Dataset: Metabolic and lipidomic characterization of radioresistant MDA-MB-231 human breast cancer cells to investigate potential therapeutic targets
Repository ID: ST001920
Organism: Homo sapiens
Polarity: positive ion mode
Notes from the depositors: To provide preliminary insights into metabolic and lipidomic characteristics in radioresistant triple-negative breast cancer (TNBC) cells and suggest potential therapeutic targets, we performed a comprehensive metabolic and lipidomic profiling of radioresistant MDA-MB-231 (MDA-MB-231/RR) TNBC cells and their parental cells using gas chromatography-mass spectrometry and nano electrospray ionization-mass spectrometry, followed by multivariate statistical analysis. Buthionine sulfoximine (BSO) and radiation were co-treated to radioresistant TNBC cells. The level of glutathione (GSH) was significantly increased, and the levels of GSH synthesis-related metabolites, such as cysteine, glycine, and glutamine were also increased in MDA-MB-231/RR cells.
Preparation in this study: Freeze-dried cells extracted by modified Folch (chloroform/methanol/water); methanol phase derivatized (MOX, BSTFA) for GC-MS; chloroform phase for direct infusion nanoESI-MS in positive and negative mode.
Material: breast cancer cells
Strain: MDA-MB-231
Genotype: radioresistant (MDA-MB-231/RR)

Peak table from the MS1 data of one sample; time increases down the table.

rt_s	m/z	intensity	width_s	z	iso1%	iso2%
33	790.0	2.3e4	4	-	-	-
33	797.1	2.2e4	3	-	-	-
33	772.5	2.0e4	5	-	-	-
33	579.2	3.2e4	3	-	-	-
33	640.9	2.2e4	3	-	-	-
33	1168.6	2.0e4	2	-	-	-
33	798.2	3.0e4	5	-	-	-
33	594.1	2.8e4	3	-	-	-
33	747.5	2.3e4	7	-	-	-
33	598.8	2.1e4	6	-	-	-
33	1041.3	2.1e4	2	-	-	-
33	805.1	3.3e4	3	-	-	-
33	799.6	2.9e4	3	-	-	-
33	828.6	2.7e4	0	-	-	-
33	641.0	2.5e4	7	-	-	-
33	1009.9	2.1e4	1	-	-	-
33	1014.4	3.2e4	6	-	-	-
33	826.0	2.1e4	9	-	-	-
34	704.5	2.0e4	11	-	-	-
34	626.8	4.1e4	4	-	-	-
34	987.1	2.0e4	1	-	-	-
34	688.1	2.0e4	6	-	-	-
34	834.8	1.9e4	1	-	-	-
34	768.4	3.1e4	4	-	-	-
34	759.1	3.0e4	3	-	-	-
34	985.4	2.8e4	8	-	-	-
34	822.4	2.5e4	5	-	-	-
34	1168.3	2.1e4	4	-	-	-
34	1009.1	3.8e4	4	-	-	-
34	596.0	2.7e4	6	-	-	-
34	775.1	2.4e4	6	-	-	-
34	610.6	3.5e4	2	-	-	-
34	592.2	3.3e4	4	-	-	-
34	685.0	2.4e4	5	-	-	-
34	1034.1	1.9e4	5	-	-	-
34	613.2	2.8e4	4	-	-	-
34	799.1	2.8e4	17	-	-	-
34	625.7	2.6e4	4	-	-	-
34	795.7	2.3e4	10	-	-	-
34	748.5	2.0e4	8	-	-	-
34	785.7	3.6e4	6	-	-	-
34	817.2	2.9e4	3	-	-	-
34	834.8	2.3e4	12	1	82	-
34	783.7	2.1e4	8	-	-	-
34	591.8	2.1e4	1	-	-	-
34	598.9	2.6e4	2	-	-	-
34	823.2	2.2e4	6	-	-	-
34	796.3	2.1e4	1	-	-	-
34	768.7	2.0e4	2	-	-	-
35	809.6	2.1e4	3	-	-	-
35	579.0	4.0e4	9	1	53	-
35	734.5	3.0e4	6	1	41	-
35	785.6	2.7e4	1	-	-	-
35	624.8	2.6e4	7	-	-	-
35	825.9	2.4e4	11	-	-	-
35	829.3	2.2e4	6	-	-	-
35	775.6	2.2e4	4	-	-	-
35	592.9	4.1e4	11	-	-	-
35	563.0	3.7e4	1	-	-	-
35	746.5	2.8e4	6	-	-	-
35	1036.2	2.7e4	2	-	-	-
35	607.9	2.7e4	3	-	-	-
35	1036.7	2.5e4	4	-	-	-
35	586.4	2.1e4	5	-	-	-
35	615.2	2.8e4	8	-	-	-
35	577.1	2.7e4	6	-	-	-
35	606.8	2.3e4	6	-	-	-
35	896.8	2.2e4	3	-	-	-
35	791.3	2.1e4	6	-	-	-
35	895.2	3.2e4	12	1	85	-
35	832.5	2.7e4	3	-	-	-
35	782.8	2.5e4	6	-	-	-
35	826.8	2.1e4	4	-	-	-
35	580.9	2.0e4	6	-	-	-
35	584.6	3.3e4	1	-	-	-
35	1010.1	3.2e4	3	-	-	-
35	721.3	2.6e4	6	1	52	-
35	507.3	2.3e4	1	-	-	-
35	825.4	2.1e4	6	-	-	-
36	1008.7	2.5e4	2	-	-	-
36	814.1	2.2e4	1	-	-	-
36	808.6	2.1e4	3	-	-	-
36	1039.3	2.1e4	11	-	-	-
36	772.7	2.3e4	8	-	-	-
36	578.3	3.1e4	5	-	-	-
36	684.0	2.6e4	6	-	-	-
36	611.0	3.7e4	1	-	-	-
36	831.7	2.7e4	11	-	-	-
36	564.1	2.2e4	2	-	-	-
36	845.3	2.0e4	1	-	-	-
36	720.3	4.1e4	13	-	-	-
36	592.5	3.6e4	8	-	-	-
36	612.9	3.5e4	11	-	-	-
36	734.6	3.3e4	5	-	-	-
36	611.6	3.2e4	8	-	-	-
36	576.8	3.1e4	13	-	-	-
36	590.8	3.0e4	14	-	-	-
36	768.5	2.3e4	1	1	59	-
36	797.7	2.2e4	2	-	-	-
36	776.8	2.1e4	5	-	-	-
36	1034.5	2.1e4	5	-	-	-
36	772.6	2.1e4	8	-	-	-
36	758.6	4.0e4	5	-	-	-
36	596.4	2.5e4	6	-	-	-
36	579.5	2.4e4	4	-	-	-
36	687.0	2.1e4	14	-	-	-
36	577.9	3.1e4	6	-	-	-
36	814.1	1.9e4	7	-	-	-
36	685.2	2.5e4	7	-	-	-
37	608.4	3.5e4	5	-	-	-
37	822.4	2.3e4	4	-	-	-
37	813.6	2.2e4	7	-	-	-
37	639.8	2.0e4	3	-	-	-
37	895.6	3.1e4	4	-	-	-
37	784.5	2.9e4	5	-	-	-
37	782.5	2.7e4	9	-	-	-
37	734.7	2.1e4	1	-	-	-
37	590.5	2.2e4	5	-	-	-
37	624.0	2.0e4	8	-	-	-
37	778.4	1.9e4	6	-	-	-
37	507.7	3.7e4	1	-	-	-
37	579.1	3.7e4	2	-	-	-
37	762.5	2.7e4	8	1	59	-
37	576.5	2.6e4	6	-	-	-
37	829.2	2.2e4	2	-	-	-
37	817.3	4.1e4	1	-	-	-
37	811.4	2.5e4	7	-	-	-
37	732.1	2.5e4	1	-	-	-
37	718.4	2.3e4	11	-	-	-
37	706.5	2.3e4	3	-	-	-
37	777.0	2.2e4	7	-	-	-
37	627.9	3.1e4	1	-	-	-
37	622.3	2.6e4	4	-	-	-
37	806.0	2.6e4	5	-	-	-
37	833.5	2.5e4	8	-	-	-
37	625.2	2.4e4	3	-	-	-
37	828.1	2.2e4	7	1	73	-
37	639.1	2.0e4	10	-	-	-
37	758.8	3.6e4	2	-	-	-
37	641.1	2.6e4	5	-	-	-
37	822.8	2.5e4	3	-	-	-
37	719.8	2.3e4	4	-	-	-
37	798.8	3.1e4	5	-	-	-
37	627.1	2.7e4	2	-	-	-
37	1035.4	2.3e4	2	-	-	-
37	810.7	2.2e4	3	-	-	-
37	704.6	1.9e4	1	-	-	-
38	734.4	2.7e4	4	1	47	-
38	623.1	2.2e4	4	-	-	-
38	1037.6	2.0e4	4	1	98	-
38	615.0	2.9e4	8	-	-	-
38	733.7	2.3e4	2	-	-	-
38	584.4	2.0e4	2	-	-	-
38	828.7	2.0e4	5	-	-	-
38	789.5	3.4e4	4	-	-	-
38	895.9	2.9e4	6	-	-	-
38	1039.4	2.0e4	4	-	-	-
38	580.0	2.0e4	5	-	-	-
38	758.4	3.6e4	4	-	-	-
38	609.6	3.3e4	4	-	-	-
38	796.7	2.4e4	4	-	-	-
38	986.4	2.2e4	2	-	-	-
38	794.6	2.1e4	8	-	-	-
38	615.4	2.1e4	5	-	-	-
38	564.1	2.3e4	9	-	-	-
38	1014.9	2.2e4	5	-	-	-
38	614.8	2.7e4	5	-	-	-
38	832.1	2.2e4	2	-	-	-
38	810.8	2.1e4	1	-	-	-
38	834.1	2.5e4	4	-	-	-
38	508.8	2.3e4	4	-	-	-
38	820.2	4.0e4	8	1	69	-
38	508.6	2.5e4	5	-	-	-
39	576.5	3.7e4	14	-	-	-
39	776.2	2.2e4	5	-	-	-
39	809.4	2.3e4	3	-	-	-
39	721.5	2.3e4	5	1	67	-
39	792.4	2.0e4	6	-	-	-
39	784.9	3.2e4	14	-	-	-
39	797.0	2.5e4	6	-	-	-
39	615.2	2.2e4	1	-	-	-
39	721.2	2.2e4	6	1	69	-
39	685.0	2.0e4	7	-	-	-
39	632.7	1.9e4	5	1	53	-
39	785.8	4.1e4	8	-	-	-
39	625.4	2.7e4	4	-	-	-
39	774.8	2.6e4	2	-	-	-
39	1037.1	2.3e4	1	-	-	-
39	578.0	3.3e4	3	-	-	-
39	577.0	3.1e4	4	-	-	-
39	595.8	3.1e4	4	1	60	-
39	703.5	2.7e4	10	-	-	-
39	590.9	2.6e4	14	-	-	-
39	592.2	2.7e4	3	-	-	-
39	607.9	3.0e4	9	-	-	-
39	563.0	2.6e4	1	-	-	-
39	606.6	2.5e4	1	-	-	-
39	830.9	1.9e4	1	-	-	-
40	790.1	2.6e4	7	1	67	-
40	832.9	3.3e4	5	1	78	-
40	593.7	3.1e4	1	-	-	-
40	684.1	2.5e4	5	-	-	-
40	1009.0	2.5e4	2	-	-	-
40	1034.8	2.3e4	3	-	-	-
40	782.5	2.1e4	5	-	-	-
40	824.0	2.3e4	2	-	-	-
40	707.5	2.0e4	6	-	-	-
40	815.3	2.5e4	2	-	-	-
40	613.2	2.4e4	2	-	-	-
40	685.2	2.2e4	3	-	-	-
40	616.6	2.0e4	21	-	-	-
40	808.5	2.4e4	8	-	-	-
40	687.2	2.0e4	7	-	-	-
40	759.0	3.1e4	8	-	-	-
40	822.6	2.6e4	2	-	-	-
40	609.4	3.4e4	4	-	-	-
40	816.3	3.1e4	14	-	-	-
40	812.7	1.9e4	4	-	-	-
40	792.6	2.4e4	6	-	-	-
41	804.6	4.0e4	3	-	-	-
41	834.8	2.4e4	10	-	-	-
41	768.4	2.2e4	7	-	-	-
41	812.2	2.2e4	1	-	-	-
41	844.5	1.9e4	2	-	-	-
41	1013.9	3.0e4	7	-	-	-
41	774.6	2.4e4	2	-	-	-
41	812.8	2.1e4	5	-	-	-
41	823.5	2.1e4	3	-	-	-
41	1014.3	3.0e4	4	-	-	-
41	577.3	2.7e4	7	-	-	-
41	795.3	2.4e4	15	-	-	-
41	825.4	2.2e4	3	-	-	-
41	735.6	2.1e4	4	-	-	-
41	774.1	2.1e4	5	-	-	-
41	1054.2	2.0e4	3	-	-	-
41	819.7	3.7e4	2	-	-	-
41	640.8	2.6e4	12	-	-	-
41	720.1	2.5e4	2	-	-	-
41	796.4	3.0e4	4	-	-	-
41	614.2	2.0e4	7	-	-	-
41	744.4	2.2e4	2	-	-	-
41	837.1	1.9e4	2	-	-	-
41	805.5	2.2e4	3	-	-	-
42	817.9	3.5e4	1	-	-	-
42	1035.8	3.5e4	3	-	-	-
42	746.5	3.2e4	11	-	-	-
42	758.0	3.1e4	6	-	-	-
42	985.0	3.0e4	3	-	-	-
42	624.1	2.6e4	5	-	-	-
42	1168.2	2.3e4	1	1	80	-
42	617.0	2.3e4	6	-	-	-
42	842.8	2.1e4	19	-	-	-
42	773.3	2.1e4	3	-	-	-
42	1015.2	2.0e4	6	-	-	-
42	785.9	4.0e4	2	-	-	-
42	612.7	3.0e4	7	-	-	-
42	782.4	2.9e4	6	1	69	-
42	508.6	2.7e4	1	-	-	-
42	607.4	2.5e4	3	-	-	-
42	798.2	2.5e4	5	-	-	-
42	677.1	2.3e4	4	-	-	-
42	718.4	2.2e4	5	-	-	-
42	844.8	2.2e4	3	-	-	-
42	622.8	2.2e4	2	-	-	-
42	584.1	2.2e4	3	-	-	-
42	792.1	2.1e4	5	-	-	-
42	584.5	2.1e4	3	-	-	-
42	1072.2	2.1e4	3	-	-	-
42	638.6	2.0e4	3	-	-	-
42	1035.4	3.3e4	11	-	-	-
42	895.6	3.3e4	5	-	-	-
42	734.4	2.9e4	3	-	-	-
42	831.6	2.4e4	13	-	-	-
42	824.2	2.3e4	3	-	-	-
42	816.3	3.6e4	15	-	-	-
42	820.4	2.9e4	1	-	-	-
42	789.6	2.9e4	4	-	-	-
42	824.6	2.6e4	7	-	-	-
42	577.6	2.4e4	4	-	-	-
42	984.3	2.3e4	2	-	-	-
42	807.5	2.2e4	1	-	-	-
42	831.1	2.2e4	4	-	-	-
42	663.1	2.1e4	2	-	-	-
42	591.5	2.0e4	3	-	-	-
42	832.9	3.2e4	9	-	-	-
42	762.5	3.1e4	6	-	-	-
42	774.8	2.9e4	6	-	-	-
42	624.7	2.8e4	2	-	-	-
42	576.2	2.8e4	4	-	-	-
42	706.5	2.7e4	3	-	-	-
42	522.2	2.3e4	7	-	-	-
42	842.6	2.2e4	1	-	-	-
42	783.3	2.0e4	8	-	-	-
42	641.7	1.9e4	3	-	-	-
42	532.1	3.2e4	5	-	-	-
42	564.2	3.1e4	3	-	-	-
42	612.9	2.9e4	7	-	-	-
42	1008.7	2.8e4	2	-	-	-
42	796.0	2.8e4	7	-	-	-
42	1037.7	2.6e4	1	-	-	-
42	579.8	2.4e4	6	-	-	-
42	811.0	2.1e4	5	-	-	-
42	910.3	2.0e4	2	-	-	-
42	1168.3	2.0e4	3	-	-	-
42	829.0	2.0e4	1	1	61	-
42	758.2	3.5e4	1	-	-	-
42	814.9	3.3e4	2	-	-	-
42	607.5	2.5e4	4	-	-	-
42	748.6	2.3e4	2	-	-	-
42	806.4	2.3e4	11	-	-	-
42	822.4	2.1e4	3	-	-	-
42	836.0	2.0e4	3	-	-	-
42	658.0	2.0e4	2	-	-	-
42	732.2	3.2e4	1	-	-	-
42	1033.2	2.4e4	1	1	82	-
42	671.9	2.2e4	1	-	-	-
42	628.9	2.1e4	4	-	-	-
43	785.1	3.2e4	6	-	-	-
43	821.1	3.2e4	5	-	-	-
43	896.2	2.9e4	2	-	-	-
43	614.9	2.7e4	7	-	-	-
43	826.4	2.5e4	3	1	59	-
43	640.3	2.3e4	16	-	-	-
43	629.2	2.1e4	1	-	-	-
43	800.0	3.8e4	1	-	-	-
43	563.1	3.7e4	9	-	-	-
43	590.9	2.7e4	8	-	-	-
43	1056.3	2.7e4	2	-	-	-
43	791.2	2.1e4	4	-	-	-
43	778.3	2.0e4	4	-	-	-
43	598.5	2.0e4	12	-	-	-
43	747.4	2.0e4	5	-	-	-
43	830.1	2.0e4	4	-	-	-
43	828.6	1.9e4	2	-	-	-
43	707.6	1.9e4	4	-	-	-
43	783.1	1.9e4	3	-	-	-
43	578.9	4.0e4	5	-	-	-
43	816.7	3.8e4	10	-	-	-
43	799.5	3.1e4	9	-	-	-
43	734.4	3.0e4	6	-	-	-
43	685.2	2.4e4	3	-	-	-
43	685.0	2.4e4	4	-	-	-
43	986.1	2.2e4	5	1	71	-
43	822.8	2.2e4	4	-	-	-
43	719.4	2.2e4	4	-	-	-
43	747.3	2.2e4	8	-	-	-
43	610.3	4.1e4	5	-	-	-
43	784.6	3.5e4	3	-	-	-
43	799.2	2.7e4	5	-	-	-
43	775.4	2.7e4	8	-	-	-
43	808.4	2.6e4	5	-	-	-
43	826.8	2.6e4	2	1	58	-
43	721.4	2.5e4	3	-	-	-
43	1035.1	2.4e4	1	-	-	-
43	809.5	2.4e4	7	-	-	-
43	1038.4	2.2e4	5	-	-	-
43	630.8	2.2e4	4	-	-	-
43	622.6	2.2e4	10	-	-	-
43	825.2	2.2e4	3	-	-	-
43	812.3	2.1e4	12	-	-	-
43	606.4	2.0e4	3	-	-	-
43	670.5	2.0e4	3	-	-	-
43	1169.4	1.9e4	5	-	-	-
43	752.4	1.9e4	2	-	-	-
43	703.4	2.9e4	8	-	-	-
43	622.8	2.9e4	7	-	-	-
43	684.0	2.7e4	3	-	-	-
43	768.3	2.3e4	4	1	60	-
43	628.1	2.3e4	5	-	-	-
43	595.6	2.2e4	5	-	-	-
43	584.6	3.2e4	2	-	-	-
43	782.6	2.9e4	6	-	-	-
43	841.0	2.8e4	4	-	-	-
43	1035.2	2.4e4	6	-	-	-
43	670.9	2.3e4	7	-	-	-
43	791.0	2.2e4	1	-	-	-
43	639.4	2.1e4	16	-	-	-
43	775.5	2.1e4	2	-	-	-
43	843.2	1.9e4	2	-	-	-
43	895.1	2.8e4	10	-	-	-
43	523.0	2.0e4	4	-	-	-
43	749.7	2.0e4	1	-	-	-
43	593.2	4.0e4	1	-	-	-
43	798.7	3.3e4	4	-	-	-
43	817.8	3.2e4	3	-	-	-
43	986.5	2.1e4	4	-	-	-
43	768.7	2.0e4	1	1	71	-
44	986.2	2.9e4	11	-	-	-
44	832.3	2.9e4	7	-	-	-
44	799.0	2.6e4	2	-	-	-
44	686.0	2.5e4	8	-	-	-
44	614.9	2.4e4	6	-	-	-
44	508.8	2.2e4	1	-	-	-
44	829.2	2.0e4	4	-	-	-
44	817.2	3.6e4	5	-	-	-
44	832.1	3.3e4	3	-	-	-
44	744.5	2.1e4	7	-	-	-
44	733.5	3.0e4	10	-	-	-
44	775.3	2.9e4	3	-	-	-
44	833.7	2.7e4	8	-	-	-
